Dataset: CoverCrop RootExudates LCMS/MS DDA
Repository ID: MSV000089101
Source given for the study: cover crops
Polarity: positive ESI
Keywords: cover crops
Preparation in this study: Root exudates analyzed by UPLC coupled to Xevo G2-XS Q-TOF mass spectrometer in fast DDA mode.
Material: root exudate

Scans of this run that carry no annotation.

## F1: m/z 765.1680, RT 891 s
765.169	100
455.252	4
277.208	3
660.394	3
370.308	3
374.121	3
165.177	3
664.963	3
286.881	3
418.023	3
436.075	3
360.065	3
724.597	3
731.549	3

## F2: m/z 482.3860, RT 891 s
441.302	100
442.306	48
133.087	18
442.320	17
283.185	12
89.057	8
71.047	6
239.159	5
136.044	5
315.133	5
177.107	4
189.012	4
393.215	4
318.166	4

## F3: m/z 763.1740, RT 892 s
763.178	100
505.128	4
283.046	4
710.503	3
208.034	3
718.468	3
357.077	3
207.026	2
224.088	2
748.824	2
221.090	2
431.077	2
147.071	2
679.443	2
267.000	2
281.047	2
653.390	2
222.081	2
343.012	2
418.033	2
506.100	2
509.090	2
595.403	2
747.734	2

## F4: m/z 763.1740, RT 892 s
763.181	100
505.121	9
507.125	5
282.053	3
248.156	3
441.984	3
507.103	3
506.119	3
346.023	2
224.095	2
409.262	2
580.557	2
439.958	2
417.005	2
447.223	2
521.353	2
101.079	2
147.063	2
493.057	2
283.052	2
297.097	2
628.897	2
682.966	2
343.003	2
432.115	2
479.377	2
743.497	2
750.801	2
430.088	2
506.094	2
513.958	2
602.302	2
627.950	2
723.690	2

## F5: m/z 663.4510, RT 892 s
551.324	100
551.347	97
467.664	78
274.886	69
582.964	58
305.961	42
497.883	42
459.226	41
469.325	41
608.387	41
495.029	37
552.337	37
510.261	34
617.431	32

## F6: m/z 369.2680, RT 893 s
123.042	100
207.102	100
166.046	91
137.059	85
136.090	82
176.163	79
369.272	74
240.881	71
239.069	68
109.030	59
151.079	59
205.118	59
324.985	56
326.991	56
328.970	56
153.045	53

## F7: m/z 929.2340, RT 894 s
929.229	100
421.236	2
779.249	1
433.097	1
912.726	1
430.087	1
631.686	1
765.295	1
356.078	1
447.122	1
612.231	1
642.926	1
731.182	1
279.190	1
310.148	1
374.089	1
721.932	1
920.667	1
281.060	1
446.129	1
532.330	1
665.784	1
915.359	1
927.058	1

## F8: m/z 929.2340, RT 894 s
929.229	100
376.106	1
494.051	1
657.531	1
814.304	1
910.794	1
914.471	1
206.137	1
359.050	1
375.111	1
748.830	1
282.057	1
720.615	1
191.945	1
374.110	1
569.519	1
375.388	1
795.535	1

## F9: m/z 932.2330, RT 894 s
932.226	100
707.869	5
648.447	2
892.979	1
859.616	1
928.487	1
752.100	1
917.835	1
852.552	1
397.924	1
726.932	1
774.646	1
890.952	1

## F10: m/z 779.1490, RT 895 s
779.158	100
431.269	9
698.943	7
231.059	7
461.367	6
102.069	5

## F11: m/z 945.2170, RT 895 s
945.219	100
604.753	30
803.620	14
761.596	12
167.060	11
644.133	11
809.331	11
705.483	9
871.295	9
927.236	7

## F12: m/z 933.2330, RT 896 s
933.227	100
480.507	2
455.964	2
681.472	1
400.976	1
456.050	1
323.164	1
400.661	1
495.519	1
656.092	1
807.674	1
533.269	1
916.258	1
930.039	1
142.953	1
602.523	1

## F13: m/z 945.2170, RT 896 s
806.430	100
275.113	76
790.881	66
579.545	63
734.708	60
870.603	58
817.576	55
912.760	55
867.570	53

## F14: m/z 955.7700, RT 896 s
955.760	100
555.483	2
483.957	1
945.587	1
435.078	1
929.605	1
884.744	1
909.628	1
677.227	1
634.293	1
656.389	1
709.450	1

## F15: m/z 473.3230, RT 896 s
356.158	100
238.112	58
132.076	54
425.283	53
105.109	41
382.395	36
441.177	34
391.330	30

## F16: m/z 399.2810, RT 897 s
145.101	100
340.178	41
122.036	38
265.101	36
230.073	31
193.107	30
343.003	30
165.883	28
194.124	28
203.103	28
213.094	28

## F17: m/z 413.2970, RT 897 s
332.884	100
341.100	100
371.159	92
107.966	87
271.097	83

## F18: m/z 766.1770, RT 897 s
766.176	100
467.369	5
386.256	4
562.361	4
224.085	4
281.055	3
505.141	3
720.401	3
387.220	3
757.511	3

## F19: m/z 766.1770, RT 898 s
766.176	100
467.385	4
550.617	4
107.090	3
297.109	2
251.051	2
147.062	2
241.000	2
388.237	2
297.288	2
493.394	2
509.364	2

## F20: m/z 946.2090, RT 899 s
946.210	100
869.580	9
738.496	5
913.692	5
648.184	5

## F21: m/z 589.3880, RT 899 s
486.205	100
124.095	81
529.310	81
578.642	77
471.230	68
528.964	65
456.693	61

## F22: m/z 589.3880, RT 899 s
148.089	100
533.348	95
318.655	90
512.423	90

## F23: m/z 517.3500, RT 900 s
161.027	100
107.078	84
436.993	52
144.994	32
281.071	32
404.847	32
281.047	30

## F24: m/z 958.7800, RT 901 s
958.769	100
503.439	13
614.080	5
898.833	5
871.695	4
715.624	4
885.703	3
896.073	3
375.051	3
286.168	3
691.003	3
754.608	3
876.921	3

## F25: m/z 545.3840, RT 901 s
545.387	100
269.176	8
231.091	8
225.055	8
427.242	6
535.226	6
211.097	5

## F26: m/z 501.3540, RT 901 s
473.329	100
295.175	88
135.085	65
379.791	51
235.135	47
281.052	43
281.075	43
429.173	41
277.164	37
295.163	37
419.320	37
183.048	35
461.330	35

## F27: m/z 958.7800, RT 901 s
958.776	100
702.587	8
323.245	5
866.243	5
615.426	5
833.134	4
461.150	4
688.297	4
797.524	4
321.239	4
673.324	4
756.528	3
787.601	3

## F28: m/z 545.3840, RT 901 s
318.218	100
498.344	72
225.017	61
279.160	54
446.949	46
434.190	43
450.215	41
464.959	41
305.047	39
405.311	39
495.314	39

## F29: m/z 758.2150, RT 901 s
281.051	100
503.109	55
429.089	43
758.224	24
355.072	20
282.053	19
504.112	18
221.086	16
430.091	16
415.037	15
341.018	13
147.065	4
416.042	4
356.079	3
505.101	2
283.051	2
207.035	2
342.020	2

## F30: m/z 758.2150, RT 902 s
281.051	100
503.109	54
429.090	41
355.071	21
758.226	20
504.110	18
282.052	18
341.018	16
221.085	13
415.036	13
430.100	6
430.084	6
415.049	5
147.062	3
416.033	3
369.124	3
356.078	3
342.018	3
207.033	3
147.070	2
221.099	2
